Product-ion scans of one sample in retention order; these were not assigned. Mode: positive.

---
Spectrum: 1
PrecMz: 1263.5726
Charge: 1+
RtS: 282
mz_array: [474.478, 584.547, 792.805, 859.374, 915.622, 932.561, 1006.016, 1161.872, 1194.703, 1195.945, 1217.772, 1220.979, 1231.797, 1245.772]
intensity_array: [10, 8, 10, 12, 8, 8, 9, 12, 8, 9, 8, 11, 18, 100]

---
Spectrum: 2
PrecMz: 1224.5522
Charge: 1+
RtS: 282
mz_array: [155.070, 156.073, 157.074, 241.107, 242.110, 709.355]
intensity_array: [100, 23, 4, 10, 5, 6]

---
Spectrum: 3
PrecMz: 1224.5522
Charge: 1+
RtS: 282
mz_array: [327.136, 328.105, 413.139, 414.157, 431.187, 499.004, 500.162, 517.228, 585.463, 586.300, 604.361, 671.314, 672.387, 673.305]
intensity_array: [83, 55, 100, 57, 63, 71, 69, 54, 66, 54, 54, 56, 55, 60]

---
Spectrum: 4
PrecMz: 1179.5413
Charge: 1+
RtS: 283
mz_array: [496.326, 1091.857, 1103.869, 1107.477, 1117.615, 1135.702, 1136.869, 1143.764, 1147.327, 1161.690, 1162.901]
intensity_array: [5, 5, 6, 5, 4, 11, 14, 16, 9, 100, 10]

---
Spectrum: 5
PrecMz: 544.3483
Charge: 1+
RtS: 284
mz_array: [346.224, 397.295, 417.380, 445.278, 473.237, 499.341, 516.379, 526.361]
intensity_array: [10, 8, 5, 100, 7, 16, 68, 17]

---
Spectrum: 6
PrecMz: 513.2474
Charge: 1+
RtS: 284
mz_array: [147.035, 153.039, 171.052, 299.161, 317.146, 331.117, 335.175, 349.139, 477.345, 495.250]
intensity_array: [12, 13, 12, 9, 11, 6, 48, 28, 10, 100]

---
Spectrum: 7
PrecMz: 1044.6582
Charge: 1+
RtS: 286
mz_array: [592.415, 643.492, 661.465, 675.534, 861.809, 879.872, 1026.826]
intensity_array: [5, 26, 100, 5, 4, 5, 32]

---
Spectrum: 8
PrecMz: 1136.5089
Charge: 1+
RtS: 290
mz_array: [241.073, 327.182, 345.252, 413.172, 431.224, 499.119, 517.260, 585.213, 603.224, 671.384, 689.332, 757.343, 1118.826, 1119.621]
intensity_array: [38, 65, 47, 55, 70, 100, 68, 77, 80, 59, 46, 58, 57, 42]

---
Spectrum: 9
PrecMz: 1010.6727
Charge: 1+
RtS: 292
mz_array: [558.448, 609.496, 627.417, 641.542, 879.712, 974.731, 992.699, 993.624]
intensity_array: [5, 31, 100, 4, 7, 5, 43, 4]

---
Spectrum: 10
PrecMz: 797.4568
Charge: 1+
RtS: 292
mz_array: [120.081, 168.809, 179.031, 192.149, 239.092, 247.971, 251.088, 309.171, 315.813, 452.325, 527.296, 556.361, 674.193, 755.743]
intensity_array: [69, 58, 68, 61, 89, 69, 100, 85, 58, 59, 72, 57, 61, 74]

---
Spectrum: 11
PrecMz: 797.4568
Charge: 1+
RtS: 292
mz_array: [421.324, 684.441, 709.398, 721.515, 729.541, 737.422, 739.488, 741.501, 753.610, 761.396, 765.491, 769.450, 779.442, 780.580]
intensity_array: [32, 6, 6, 6, 6, 8, 20, 6, 7, 16, 8, 9, 100, 10]

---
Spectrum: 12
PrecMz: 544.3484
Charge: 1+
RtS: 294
mz_array: [346.214, 397.323, 417.292, 445.323, 473.340, 499.363, 516.357, 526.381]
intensity_array: [9, 8, 5, 100, 7, 18, 70, 18]

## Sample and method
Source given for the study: soil microbial community
MS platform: LTQ Orbitrap Velos Pro
Preparation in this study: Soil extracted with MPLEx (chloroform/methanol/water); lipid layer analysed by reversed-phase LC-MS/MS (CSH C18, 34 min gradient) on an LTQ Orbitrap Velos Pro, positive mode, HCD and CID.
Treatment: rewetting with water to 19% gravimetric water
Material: arid grassland soil
Time: 180 min after wet-up
Method: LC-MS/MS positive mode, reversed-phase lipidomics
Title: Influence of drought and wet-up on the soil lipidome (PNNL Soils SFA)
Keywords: soil lipidomics, drought, wet-up
